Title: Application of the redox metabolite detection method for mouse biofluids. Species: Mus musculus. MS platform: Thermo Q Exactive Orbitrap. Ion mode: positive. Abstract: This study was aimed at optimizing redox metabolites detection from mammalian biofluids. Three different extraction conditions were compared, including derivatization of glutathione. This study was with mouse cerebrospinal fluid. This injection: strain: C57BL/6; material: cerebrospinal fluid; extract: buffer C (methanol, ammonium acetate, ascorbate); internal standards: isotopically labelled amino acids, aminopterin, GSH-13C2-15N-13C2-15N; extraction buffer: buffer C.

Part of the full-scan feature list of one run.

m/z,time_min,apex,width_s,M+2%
194.066,9.78,3.3e4,11,-
75.093,9.78,2.6e4,20,-
72.081,9.78,2.4e4,23,-
535.264,9.78,2.3e4,26,-
159.065,9.78,2.2e4,43,-
309.227,9.78,2.1e4,8,-
166.065,9.78,2.1e4,21,-
326.146,9.78,1.5e4,20,-
193.002,9.78,1.5e4,11,-
293.989,9.81,3.3e4,14,-
221.074,9.81,1.9e4,30,-
467.001,9.81,1.8e4,8,-
197.117,9.81,1.8e4,11,-
101.071,9.81,1.8e4,14,-
180.110,9.81,1.8e4,17,-
399.143,9.83,5.2e4,17,-
665.014,9.83,3.8e4,15,-
203.143,9.83,2.5e4,44,-
249.999,9.83,2.0e4,21,-
151.075,9.83,2.0e4,23,-
111.055,9.83,2.0e4,42,-
175.112,9.83,2.0e4,18,-
182.009,9.83,1.7e4,6,-
278.012,9.86,2.5e4,20,-
180.044,9.86,1.9e4,34,-
220.177,9.89,3.4e4,62,-
198.014,9.89,3.3e4,22,-
520.435,9.89,2.3e4,32,-
374.062,9.89,2.2e4,19,-
431.384,9.89,2.1e4,17,-
116.107,9.89,2.0e4,8,-
163.112,9.89,2.0e4,15,-
289.273,9.89,1.8e4,12,-
476.198,9.89,1.8e4,26,-
214.059,9.89,1.8e4,9,-
136.060,9.91,7.3e4,17,-
683.025,9.91,5.2e4,19,-
184.181,9.91,3.7e4,46,-
252.972,9.91,3.0e4,50,-
680.980,9.91,2.8e4,12,-
92.046,9.91,2.4e4,15,-
91.054,9.91,2.0e4,18,-
234.134,9.91,1.8e4,14,-
166.046,9.91,1.7e4,16,-
180.102,9.91,1.5e4,20,-
573.491,9.94,3.4e4,55,-
195.003,9.94,3.4e4,15,-
126.066,9.94,2.2e4,17,-
338.999,9.94,2.1e4,8,-
216.985,9.94,2.0e4,10,-
137.096,9.94,1.7e4,26,-
173.021,9.96,5.1e4,11,-
407.016,9.96,3.4e4,20,-
113.071,9.96,2.7e4,14,-
187.133,9.96,1.7e4,11,-
484.992,9.96,1.4e4,9,-
98.984,9.99,4.3e4,48,-
269.044,9.99,3.9e4,46,-
444.989,9.99,3.7e4,51,-
118.086,9.99,2.9e4,56,-
244.190,9.99,2.7e4,38,-
436.959,9.99,2.2e4,19,-
335.028,9.99,1.9e4,9,-
116.071,9.99,1.7e4,21,-
251.033,10.01,7.5e4,45,-
211.019,10.01,5.8e4,43,-
210.196,10.01,3.6e4,97,-
190.972,10.01,3.4e4,46,-
470.020,10.01,2.9e4,18,-
615.007,10.01,2.8e4,19,-
211.169,10.01,2.8e4,31,-
362.015,10.01,2.5e4,18,-
429.012,10.01,2.4e4,13,-
580.322,10.01,2.3e4,31,-
189.123,10.01,1.9e4,9,-
223.119,10.05,6.5e4,13,-
661.031,10.05,5.6e4,27,-
452.010,10.05,4.2e4,22,-
157.134,10.05,3.9e4,112,-
701.035,10.05,3.6e4,37,-
397.028,10.05,3.3e4,32,-
364.978,10.05,3.1e4,22,-
408.272,10.05,3.0e4,59,-
695.018,10.05,2.9e4,24,-
110.071,10.05,2.8e4,15,-
376.054,10.05,2.6e4,23,-
361.007,10.05,2.4e4,11,-
213.185,10.05,1.8e4,14,-
358.981,10.08,5.8e4,36,-
487.028,10.08,5.2e4,28,-
379.018,10.08,5.2e4,27,-
447.023,10.08,4.4e4,26,-
253.103,10.08,4.2e4,34,-
381.079,10.08,4.1e4,29,-
272.007,10.08,3.4e4,37,-
296.035,10.08,3.1e4,27,-
526.431,10.08,2.6e4,16,-
255.118,10.08,2.4e4,16,-
451.049,10.08,2.2e4,15,-
314.034,10.08,1.4e4,10,-
545.460,10.12,7.6e4,73,-
132.077,10.12,7.5e4,20,-
256.102,10.12,7.2e4,17,-
337.000,10.12,6.0e4,27,-
216.014,10.12,4.8e4,13,-
274.040,10.12,4.5e4,21,-
234.024,10.12,3.3e4,11,-
315.067,10.12,2.9e4,26,-
157.122,10.12,2.8e4,47,-
679.040,10.12,2.8e4,23,-
424.362,10.12,2.4e4,35,-
360.077,10.12,2.2e4,19,-
570.456,10.12,2.2e4,11,-
428.083,10.16,5.2e4,15,-
433.039,10.16,4.9e4,20,-
332.044,10.16,4.6e4,23,-
423.008,10.16,4.3e4,32,-
473.031,10.16,3.8e4,17,-
156.029,10.16,3.5e4,19,-
298.100,10.16,3.5e4,11,-
228.071,10.16,2.9e4,17,-
467.010,10.16,2.8e4,11,-
363.040,10.16,2.7e4,20,-
410.073,10.16,2.6e4,9,-
488.991,10.16,2.4e4,15,-
358.044,10.16,2.2e4,15,-
448.998,10.16,2.1e4,11,-
112.039,10.19,7.6e4,33,-
249.000,10.19,5.9e4,20,-
128.034,10.19,3.7e4,21,-
465.033,10.19,3.4e4,22,-
210.007,10.19,2.9e4,37,-
131.034,10.19,2.8e4,26,-
270.982,10.23,7.5e4,38,-
253.066,10.23,4.9e4,35,-
176.067,10.23,4.0e4,11,-
342.997,10.23,3.9e4,26,-
414.977,10.23,3.9e4,32,-
425.041,10.23,3.5e4,15,-
182.165,10.23,3.3e4,102,-
181.083,10.23,3.2e4,11,-
455.021,10.23,2.6e4,13,-
183.101,10.23,2.6e4,65,-
197.154,10.23,2.1e4,20,-
175.112,10.23,1.9e4,15,-
196.105,10.23,1.7e4,9,-
172.141,10.23,1.5e4,9,-
242.066,10.27,5.2e4,13,-
232.081,10.27,4.5e4,15,-
297.057,10.27,4.1e4,58,-
228.018,10.27,3.9e4,53,-
180.086,10.27,3.3e4,11,-
294.227,10.27,2.1e4,9,-
478.995,10.30,3.1e4,11,-
457.013,10.30,2.8e4,15,-
470.020,10.30,2.0e4,11,-
166.097,10.30,1.8e4,9,-
246.001,10.34,2.9e4,40,-
615.227,10.34,2.8e4,11,-
429.012,10.34,2.6e4,15,-
445.119,10.34,2.5e4,22,-
122.060,10.34,2.4e4,42,-
185.117,10.34,2.3e4,18,-
121.040,10.34,2.1e4,13,-
338.999,10.34,1.8e4,9,-
123.080,10.34,1.8e4,24,-
235.092,10.38,3.5e4,13,-
322.295,10.38,3.2e4,70,-
576.409,10.38,3.0e4,66,-
407.016,10.38,2.8e4,22,-
173.165,10.38,2.8e4,18,-
127.112,10.38,2.4e4,35,-
287.001,10.38,2.3e4,9,-
261.121,10.38,2.3e4,9,-
615.008,10.38,2.2e4,9,-
280.104,10.38,2.1e4,18,-
117.102,10.38,2.1e4,9,-
251.070,10.38,1.9e4,11,-
252.159,10.38,1.9e4,31,-
417.040,10.38,1.7e4,9,-
156.102,10.38,1.6e4,15,-
213.185,10.38,1.5e4,20,-
248.042,10.41,3.3e4,13,-
184.181,10.41,3.1e4,28,-
452.010,10.41,2.7e4,11,-
362.015,10.41,2.5e4,15,-
138.055,10.41,2.3e4,28,-
168.123,10.41,2.3e4,18,-
686.199,10.41,1.8e4,22,-
299.121,10.41,1.6e4,9,-
268.190,10.45,2.5e4,35,-
125.038,10.45,2.4e4,37,-
179.064,10.45,2.4e4,28,-
665.014,10.45,2.2e4,9,-
252.123,10.45,2.0e4,9,-
125.107,10.45,1.8e4,9,-
212.164,10.45,1.5e4,11,-
250.000,10.48,2.9e4,13,-
476.394,10.48,2.9e4,55,-
435.300,10.48,2.8e4,18,-
180.159,10.48,2.6e4,31,-
101.060,10.48,2.5e4,26,-
332.998,10.48,2.4e4,15,-
464.143,10.48,2.3e4,18,-
172.097,10.48,2.0e4,9,-
222.982,10.52,5.4e4,15,-
278.012,10.52,4.2e4,18,-
436.991,10.52,3.3e4,11,-
100.024,10.52,2.4e4,26,-
183.149,10.52,1.8e4,9,-
166.065,10.52,1.8e4,15,-
308.279,10.52,1.6e4,11,-
221.003,10.56,5.3e4,15,-
293.989,10.56,3.9e4,18,-
293.084,10.56,3.3e4,15,-
142.026,10.56,3.0e4,15,-
136.950,10.56,2.9e4,11,-
128.071,10.56,2.6e4,15,-
124.041,10.56,2.2e4,28,-
261.121,10.56,2.2e4,13,-
493.349,10.56,2.2e4,13,-
166.097,10.56,1.9e4,57,-
122.006,10.56,1.9e4,9,-
168.138,10.56,1.9e4,13,-
203.143,10.56,1.5e4,11,-
152.071,10.56,1.4e4,11,-
162.929,10.59,3.9e4,11,-
144.927,10.59,3.3e4,13,-
202.921,10.59,3.2e4,13,-
488.358,10.59,2.8e4,46,-
223.063,10.59,2.7e4,53,-
244.964,10.59,2.7e4,11,-
304.299,10.59,2.5e4,18,-
521.380,10.59,2.3e4,11,-
178.123,10.59,2.1e4,26,-
164.008,10.59,2.0e4,9,-
159.065,10.59,1.8e4,11,-
200.201,10.59,1.8e4,11,-
246.001,10.59,1.7e4,11,-
327.252,10.59,1.7e4,15,-
305.268,10.59,1.6e4,15,-
217.107,10.63,2.6e4,15,-
190.050,10.63,2.4e4,33,-
180.044,10.63,2.1e4,28,-
185.117,10.63,1.9e4,11,-
167.081,10.67,7.5e4,50,-
142.948,10.67,6.3e4,11,-
123.117,10.67,3.3e4,95,-
111.117,10.67,2.1e4,22,-
111.055,10.67,2.1e4,37,-
309.984,10.70,6.3e4,13,-
294.007,10.70,4.2e4,53,-
234.028,10.70,3.5e4,39,-
372.952,10.70,3.0e4,9,-
214.180,10.70,2.4e4,50,-
186.185,10.70,2.3e4,33,-
223.096,10.70,1.9e4,11,-
332.005,10.70,1.8e4,13,-
185.092,10.74,5.9e4,26,-
150.112,10.74,3.3e4,39,-
409.183,10.74,2.9e4,68,-
168.123,10.74,2.9e4,13,-
200.164,10.74,2.8e4,28,-
448.290,10.74,2.6e4,31,-
444.331,10.74,2.3e4,11,-
350.326,10.74,2.2e4,24,-
332.998,10.74,2.1e4,9,-
177.112,10.74,2.1e4,9,-
183.149,10.74,1.9e4,11,-
289.273,10.74,1.5e4,11,-
275.258,10.74,1.4e4,11,-
233.113,10.78,6.9e4,13,-
253.102,10.78,4.9e4,39,-
101.071,10.78,3.4e4,83,-
313.051,10.78,3.2e4,18,-
148.025,10.78,3.1e4,79,-
190.035,10.78,2.8e4,20,-
240.142,10.78,2.6e4,46,-
280.104,10.78,2.6e4,22,-
573.490,10.78,2.3e4,37,-
580.959,10.78,2.3e4,9,-
435.300,10.78,1.9e4,20,-
173.165,10.78,1.9e4,11,-
254.997,10.81,3.0e4,11,-
158.117,10.81,2.1e4,28,-
415.211,10.81,1.9e4,42,-
448.349,10.81,1.7e4,9,-
691.005,10.85,6.4e4,26,-
241.066,10.85,5.4e4,26,-
439.020,10.85,3.7e4,22,-
329.028,10.85,3.5e4,28,-
502.971,10.85,3.4e4,22,-
136.062,10.85,3.3e4,44,-
297.039,10.85,3.3e4,24,-
558.978,10.85,2.8e4,22,-
436.932,10.85,2.7e4,42,-
189.148,10.85,2.5e4,28,-
552.974,10.85,2.4e4,22,-
144.102,10.85,2.1e4,22,-
142.035,10.85,2.1e4,13,-
564.988,10.85,2.1e4,20,-
248.983,10.85,1.9e4,13,-
124.024,10.85,1.9e4,11,-
297.057,10.85,1.7e4,9,-
200.040,10.89,7.3e4,37,-
254.087,10.89,6.5e4,22,-
447.018,10.89,5.9e4,13,-
490.982,10.89,4.7e4,33,-
442.063,10.89,4.3e4,11,-
574.956,10.89,4.1e4,22,-
295.050,10.89,4.1e4,33,-
468.003,10.89,3.8e4,11,-
367.035,10.89,3.1e4,26,-
186.149,10.89,2.9e4,13,-
280.162,10.89,2.8e4,26,-
412.962,10.89,2.7e4,18,-
700.964,10.89,2.2e4,18,-
193.122,10.89,2.1e4,22,-
170.117,10.89,2.0e4,11,-
165.051,10.92,7.7e4,24,-
389.017,10.92,5.2e4,35,-
352.055,10.92,3.7e4,33,-
193.002,10.92,3.5e4,48,-
458.035,10.92,2.8e4,18,-
218.051,10.92,2.6e4,13,-
441.008,10.92,2.3e4,9,-
137.096,10.92,2.2e4,22,-
217.107,10.92,2.1e4,11,-
729.967,10.92,2.1e4,15,-
332.999,10.92,2.0e4,37,-
759.219,10.92,2.0e4,11,-
128.071,10.92,1.9e4,15,-
172.097,10.92,1.8e4,18,-
239.128,10.92,1.8e4,11,-
167.154,10.92,1.3e4,9,-
685.002,10.96,6.9e4,28,-
462.004,10.96,5.2e4,18,-
182.012,10.96,5.0e4,42,-
714.970,10.96,3.6e4,11,-
139.075,10.96,2.8e4,53,-
138.091,10.96,2.4e4,9,-
308.279,10.96,2.2e4,13,-
526.431,10.96,2.1e4,31,-
125.037,10.96,2.1e4,9,-
257.044,11.00,6.0e4,48,-
90.091,11.00,5.6e4,42,-
311.028,11.00,5.3e4,33,-
692.991,11.00,3.4e4,22,-
462.990,11.00,3.3e4,20,-
489.084,11.00,2.6e4,24,-
465.376,11.00,2.4e4,53,-
183.102,11.00,2.3e4,53,-
722.950,11.00,2.3e4,18,-
169.133,11.00,2.1e4,15,-
212.164,11.00,1.5e4,15,-
734.982,11.03,5.7e4,39,-
334.984,11.03,5.6e4,31,-
127.075,11.03,3.3e4,188,-
464.144,11.03,3.0e4,31,-
750.946,11.03,2.7e4,24,-
512.105,11.03,2.4e4,13,-
107.070,11.03,2.4e4,85,-
209.003,11.03,2.1e4,13,-
154.050,11.03,1.9e4,11,-
505.982,11.03,1.6e4,13,-
490.123,11.07,6.3e4,20,-
98.984,11.07,3.8e4,46,-
251.046,11.07,2.5e4,11,-
127.112,11.07,2.4e4,24,-
237.169,11.07,1.9e4,9,-
125.038,11.07,1.7e4,9,-
448.290,11.07,1.6e4,18,-
498.970,11.10,6.2e4,33,-
404.995,11.10,5.2e4,35,-
122.060,11.10,2.7e4,20,-
79.021,11.10,2.3e4,18,-
234.149,11.10,2.0e4,9,-
166.107,11.10,1.9e4,9,-
184.181,11.10,1.7e4,13,-
330.029,11.14,4.8e4,37,-
155.118,11.14,2.3e4,33,-
123.080,11.14,2.2e4,37,-
124.024,11.14,2.1e4,18,-
121.040,11.14,2.1e4,11,-
137.071,11.14,1.7e4,9,-
278.269,11.14,1.6e4,11,-
319.021,11.14,1.6e4,24,-
253.179,11.18,3.2e4,114,-
225.071,11.18,2.9e4,35,-
168.123,11.18,2.8e4,28,-
226.097,11.18,2.6e4,15,-
241.154,11.18,2.5e4,37,-
305.097,11.18,2.4e4,9,-
600.518,11.18,2.1e4,15,-
410.999,11.18,2.1e4,13,-
535.264,11.18,1.7e4,9,-
84.044,11.18,1.7e4,18,-
128.034,11.18,1.4e4,11,-
317.032,11.21,3.6e4,35,-
327.078,11.21,3.4e4,39,-
